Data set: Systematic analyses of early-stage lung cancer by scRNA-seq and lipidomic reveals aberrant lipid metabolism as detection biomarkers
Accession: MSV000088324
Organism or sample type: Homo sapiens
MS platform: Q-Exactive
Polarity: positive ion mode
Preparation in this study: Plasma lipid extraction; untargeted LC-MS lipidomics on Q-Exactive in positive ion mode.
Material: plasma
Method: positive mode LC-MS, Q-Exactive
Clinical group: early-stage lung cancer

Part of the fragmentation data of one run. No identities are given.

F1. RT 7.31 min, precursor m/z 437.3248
m/z | rel. int.
88.113 | 39
90.977 | 36
91.932 | 47
102.128 | 999
437.325 | 785

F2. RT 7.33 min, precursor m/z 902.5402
m/z | rel. int.
86.097 | 210
125.000 | 117
184.074 | 999
902.543 | 99

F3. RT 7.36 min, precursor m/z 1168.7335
m/z | rel. int.
91.933 | 55
163.039 | 85
184.074 | 54
188.084 | 66
203.107 | 195
219.102 | 75
219.174 | 76
259.170 | 999
260.174 | 102

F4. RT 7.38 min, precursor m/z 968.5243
m/z | rel. int.
86.097 | 230
91.929 | 55
125.000 | 148
184.074 | 999

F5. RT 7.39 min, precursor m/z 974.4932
m/z | rel. int.
86.097 | 238
125.000 | 132
184.074 | 999
185.077 | 85
974.485 | 135

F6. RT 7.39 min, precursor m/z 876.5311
m/z | rel. int.
86.097 | 174
125.000 | 104
184.074 | 999
876.528 | 121

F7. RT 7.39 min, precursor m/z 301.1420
m/z | rel. int.
59.061 | 41
91.933 | 25
102.092 | 43
106.066 | 128
301.142 | 999

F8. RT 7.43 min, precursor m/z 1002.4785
m/z | rel. int.
86.097 | 253
91.930 | 78
125.000 | 131
184.074 | 999
185.078 | 33
198.090 | 62
1002.475 | 222

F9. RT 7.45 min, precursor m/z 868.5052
m/z | rel. int.
86.097 | 200
91.933 | 115
125.001 | 92
184.074 | 999
868.500 | 108

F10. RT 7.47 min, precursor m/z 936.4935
m/z | rel. int.
86.097 | 213
91.930 | 34
125.000 | 125
184.074 | 999
185.077 | 51
878.518 | 45
936.493 | 151

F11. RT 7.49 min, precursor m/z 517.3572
m/z | rel. int.
59.061 | 999
91.931 | 77
140.108 | 35
251.198 | 108
363.324 | 36
405.321 | 58

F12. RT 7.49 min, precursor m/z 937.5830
m/z | rel. int.
86.097 | 259
91.931 | 105
125.000 | 104
184.074 | 999
185.077 | 59
219.175 | 64
259.170 | 66
878.526 | 35
937.592 | 308

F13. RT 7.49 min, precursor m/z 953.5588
m/z | rel. int.
86.097 | 288
125.001 | 115
184.074 | 999
185.077 | 31
198.088 | 33
473.051 | 31
953.557 | 496

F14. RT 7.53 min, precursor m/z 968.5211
m/z | rel. int.
86.097 | 221
91.929 | 55
125.000 | 120
184.074 | 999
185.078 | 39
259.170 | 46
968.525 | 139

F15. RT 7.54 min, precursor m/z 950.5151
m/z | rel. int.
86.097 | 215
91.930 | 99
125.000 | 138
184.074 | 999
950.512 | 265

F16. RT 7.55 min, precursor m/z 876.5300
m/z | rel. int.
86.097 | 189
125.000 | 103
184.074 | 999
185.078 | 31
876.530 | 115

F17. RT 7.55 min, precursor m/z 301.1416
m/z | rel. int.
91.929 | 36
106.066 | 59
125.933 | 30
199.998 | 27
301.142 | 999

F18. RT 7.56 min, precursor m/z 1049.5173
m/z | rel. int.
86.097 | 95
125.000 | 47
132.905 | 999
184.074 | 411
1049.513 | 194

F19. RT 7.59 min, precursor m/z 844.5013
m/z | rel. int.
86.097 | 294
91.930 | 93
125.001 | 80
184.074 | 999
384.196 | 33
405.931 | 31
559.571 | 33
621.455 | 31
844.497 | 120

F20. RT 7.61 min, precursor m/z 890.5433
m/z | rel. int.
86.097 | 202
91.933 | 158
125.000 | 106
139.015 | 37
184.074 | 999
890.539 | 122

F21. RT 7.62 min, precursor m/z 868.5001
m/z | rel. int.
86.097 | 212
91.929 | 191
125.000 | 143
184.074 | 999
868.497 | 130

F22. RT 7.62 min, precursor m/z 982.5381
m/z | rel. int.
86.097 | 272
125.000 | 130
184.074 | 999
185.077 | 47
259.170 | 159

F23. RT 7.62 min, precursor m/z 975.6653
m/z | rel. int.
86.097 | 260
91.931 | 190
125.000 | 91
184.074 | 999
185.077 | 36
268.267 | 41
313.008 | 44
332.007 | 40
575.392 | 41
580.088 | 42
674.238 | 38
747.414 | 45
975.660 | 192

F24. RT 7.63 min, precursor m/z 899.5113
m/z | rel. int.
71.074 | 35
86.097 | 214
91.929 | 83
91.934 | 59
125.001 | 68
167.171 | 38
184.074 | 999
634.966 | 51
643.491 | 148
644.499 | 63
868.210 | 50
899.511 | 325

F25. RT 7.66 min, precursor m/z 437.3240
m/z | rel. int.
60.082 | 32
88.113 | 26
91.929 | 29
102.128 | 817
151.954 | 25
165.105 | 25
198.951 | 25
437.324 | 999

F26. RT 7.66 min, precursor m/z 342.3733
m/z | rel. int.
57.071 | 31
58.066 | 216
59.061 | 43
91.932 | 86
301.142 | 999
302.145 | 216
342.374 | 471

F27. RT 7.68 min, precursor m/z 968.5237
m/z | rel. int.
86.097 | 211
91.932 | 88
125.000 | 139
184.074 | 999
185.077 | 51
968.526 | 131

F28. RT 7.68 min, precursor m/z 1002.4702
m/z | rel. int.
84.912 | 476
86.097 | 284
86.909 | 118
91.931 | 96
125.000 | 133
184.074 | 999
185.077 | 38
1002.478 | 297

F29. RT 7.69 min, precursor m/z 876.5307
m/z | rel. int.
86.097 | 199
125.000 | 101
184.074 | 999
185.078 | 33
876.529 | 126

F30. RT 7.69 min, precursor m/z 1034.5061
m/z | rel. int.
86.097 | 234
91.933 | 57
125.000 | 139
184.074 | 999
185.077 | 70
1034.499 | 190

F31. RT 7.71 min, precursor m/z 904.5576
m/z | rel. int.
86.097 | 223
125.000 | 110
184.074 | 999
185.077 | 66

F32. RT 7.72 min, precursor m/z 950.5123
m/z | rel. int.
86.097 | 223
125.000 | 115
184.074 | 999
185.077 | 41
950.515 | 203

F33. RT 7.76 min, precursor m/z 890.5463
m/z | rel. int.
86.097 | 196
91.932 | 36
125.000 | 117
184.074 | 999
185.077 | 32
198.090 | 35
890.545 | 162

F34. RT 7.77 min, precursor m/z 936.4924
m/z | rel. int.
86.097 | 239
91.929 | 100
125.000 | 111
163.112 | 30
184.074 | 999
185.077 | 71
936.493 | 181

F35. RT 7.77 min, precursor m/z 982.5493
m/z | rel. int.
86.097 | 215
91.931 | 68
125.000 | 138
184.074 | 999
982.553 | 133

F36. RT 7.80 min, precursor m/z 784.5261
m/z | rel. int.
59.061 | 38
86.097 | 215
125.000 | 41
184.074 | 999
784.526 | 118

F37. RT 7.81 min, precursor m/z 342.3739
m/z | rel. int.
57.071 | 38
58.066 | 310
71.086 | 36
301.142 | 999
302.145 | 190
324.361 | 37
342.374 | 584

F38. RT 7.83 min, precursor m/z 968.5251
m/z | rel. int.
86.097 | 244
91.933 | 39
125.000 | 131
184.074 | 999
185.077 | 47
932.536 | 30
968.523 | 115

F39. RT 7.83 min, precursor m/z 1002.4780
m/z | rel. int.
86.097 | 273
91.928 | 96
91.935 | 45
125.000 | 118
184.074 | 999
185.079 | 31
1002.478 | 263

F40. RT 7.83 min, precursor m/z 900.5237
m/z | rel. int.
81.071 | 32
86.097 | 230
91.932 | 224
125.000 | 122
184.074 | 999
506.499 | 33
604.414 | 34
634.925 | 38
643.494 | 47
644.494 | 50
900.518 | 57

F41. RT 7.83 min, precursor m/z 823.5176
m/z | rel. int.
59.061 | 999
86.097 | 48
91.928 | 119
91.934 | 264
110.891 | 43
156.870 | 47
170.869 | 44
183.832 | 45
184.074 | 111
188.804 | 47
278.950 | 43
416.390 | 50
495.040 | 49
585.083 | 49
823.514 | 107

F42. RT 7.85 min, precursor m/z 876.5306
m/z | rel. int.
86.097 | 188
125.000 | 105
184.074 | 999
185.077 | 32
876.529 | 135

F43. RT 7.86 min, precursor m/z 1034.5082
m/z | rel. int.
86.097 | 265
91.928 | 67
91.934 | 44
125.000 | 140
184.074 | 999
185.077 | 66
1034.500 | 223

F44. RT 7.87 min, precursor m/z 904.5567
m/z | rel. int.
86.097 | 222
91.930 | 74
125.000 | 110
184.074 | 999
185.077 | 55

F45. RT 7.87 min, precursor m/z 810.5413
m/z | rel. int.
86.097 | 198
91.929 | 120
125.000 | 103
184.074 | 999
810.540 | 108

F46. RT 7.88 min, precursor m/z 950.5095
m/z | rel. int.
86.097 | 238
91.931 | 77
125.000 | 121
184.074 | 999
950.511 | 180

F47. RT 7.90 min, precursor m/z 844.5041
m/z | rel. int.
86.097 | 209
125.000 | 132
184.074 | 999
844.494 | 114

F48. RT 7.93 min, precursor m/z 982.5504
m/z | rel. int.
86.097 | 248
91.930 | 55
125.000 | 133
184.074 | 999
185.077 | 37
982.559 | 122

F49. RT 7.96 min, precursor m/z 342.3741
m/z | rel. int.
58.066 | 225
59.061 | 32
301.142 | 999
302.145 | 181
342.374 | 407

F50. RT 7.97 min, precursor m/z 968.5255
m/z | rel. int.
86.097 | 212
91.934 | 50
125.000 | 119
184.074 | 999
185.077 | 46
968.524 | 101

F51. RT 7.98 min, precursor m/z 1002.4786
m/z | rel. int.
86.097 | 250
104.108 | 31
125.000 | 145
184.074 | 999
185.077 | 33
1002.479 | 252

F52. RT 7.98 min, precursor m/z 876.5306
m/z | rel. int.
86.097 | 177
125.000 | 108
184.074 | 999
185.077 | 35
876.530 | 140

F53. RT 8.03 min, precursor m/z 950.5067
m/z | rel. int.
86.097 | 275
91.933 | 42
125.000 | 130
184.074 | 999
185.078 | 58
198.089 | 36
950.506 | 220

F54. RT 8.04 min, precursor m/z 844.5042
m/z | rel. int.
59.061 | 42
60.082 | 35
86.097 | 199
91.932 | 42
125.000 | 120
184.074 | 999
844.501 | 123

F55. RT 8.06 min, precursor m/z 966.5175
m/z | rel. int.
86.097 | 231
91.932 | 86
125.000 | 117
184.074 | 999
185.077 | 76
930.520 | 33
966.525 | 139

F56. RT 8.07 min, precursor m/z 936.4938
m/z | rel. int.
86.097 | 238
125.000 | 145
184.074 | 999
185.077 | 79
936.492 | 163

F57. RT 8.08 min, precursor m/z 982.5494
m/z | rel. int.
86.097 | 269
91.930 | 49
125.000 | 124
184.074 | 999
185.076 | 44
982.556 | 129

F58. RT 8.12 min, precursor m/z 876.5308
m/z | rel. int.
86.097 | 178
91.929 | 33
125.000 | 102
184.074 | 999
876.525 | 135

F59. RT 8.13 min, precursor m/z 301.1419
m/z | rel. int.
91.932 | 32
102.092 | 37
106.066 | 89
201.005 | 25
301.142 | 999

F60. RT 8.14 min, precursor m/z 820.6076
m/z | rel. int.
86.097 | 186
91.929 | 106
125.000 | 119
184.074 | 999
756.547 | 78

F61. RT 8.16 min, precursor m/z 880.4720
m/z | rel. int.
86.097 | 171
91.928 | 42
125.000 | 107
184.074 | 999
880.473 | 95

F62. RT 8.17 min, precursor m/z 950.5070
m/z | rel. int.
86.097 | 246
91.930 | 42
125.000 | 135
184.074 | 999
185.077 | 75
198.090 | 58
950.507 | 265

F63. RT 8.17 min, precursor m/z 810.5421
m/z | rel. int.
60.082 | 31
86.097 | 163
91.930 | 58
125.000 | 100
184.074 | 999
810.537 | 61

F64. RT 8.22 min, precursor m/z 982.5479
m/z | rel. int.
86.097 | 200
125.000 | 117
184.074 | 999
185.077 | 40
982.553 | 150

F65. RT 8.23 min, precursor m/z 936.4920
m/z | rel. int.
86.097 | 218
91.928 | 32
91.934 | 39
125.000 | 77
184.074 | 999
185.077 | 65
936.491 | 143

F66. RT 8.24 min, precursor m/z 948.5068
m/z | rel. int.
86.097 | 224
125.000 | 118
184.074 | 999
912.522 | 42
948.505 | 238

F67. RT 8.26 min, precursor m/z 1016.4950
m/z | rel. int.
86.097 | 222
91.930 | 189
125.000 | 114
184.074 | 999
185.078 | 46
198.090 | 34
1016.497 | 285

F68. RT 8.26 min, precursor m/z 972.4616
m/z | rel. int.
86.097 | 235
91.929 | 61
125.000 | 112
184.074 | 999
185.078 | 79
972.455 | 124

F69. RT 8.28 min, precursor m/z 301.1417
m/z | rel. int.
91.931 | 25
102.092 | 52
106.066 | 56
144.813 | 24
162.899 | 24
263.035 | 22
301.142 | 999

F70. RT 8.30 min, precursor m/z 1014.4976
m/z | rel. int.
86.097 | 257
91.932 | 89
125.000 | 143
184.074 | 999
185.077 | 31
198.090 | 66
1014.499 | 241

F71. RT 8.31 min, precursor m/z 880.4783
m/z | rel. int.
86.097 | 232
125.000 | 117
184.074 | 999
185.077 | 42
880.480 | 90

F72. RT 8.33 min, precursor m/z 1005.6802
m/z | rel. int.
86.097 | 295
91.928 | 55
91.934 | 53
125.000 | 148
184.074 | 999
185.078 | 33
711.516 | 33
713.530 | 81

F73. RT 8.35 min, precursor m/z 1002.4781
m/z | rel. int.
86.097 | 262
125.000 | 152
184.074 | 999
185.077 | 45
1002.482 | 168

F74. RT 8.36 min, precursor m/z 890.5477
m/z | rel. int.
86.097 | 197
91.933 | 50
125.000 | 82
184.074 | 999
185.077 | 43
890.553 | 139
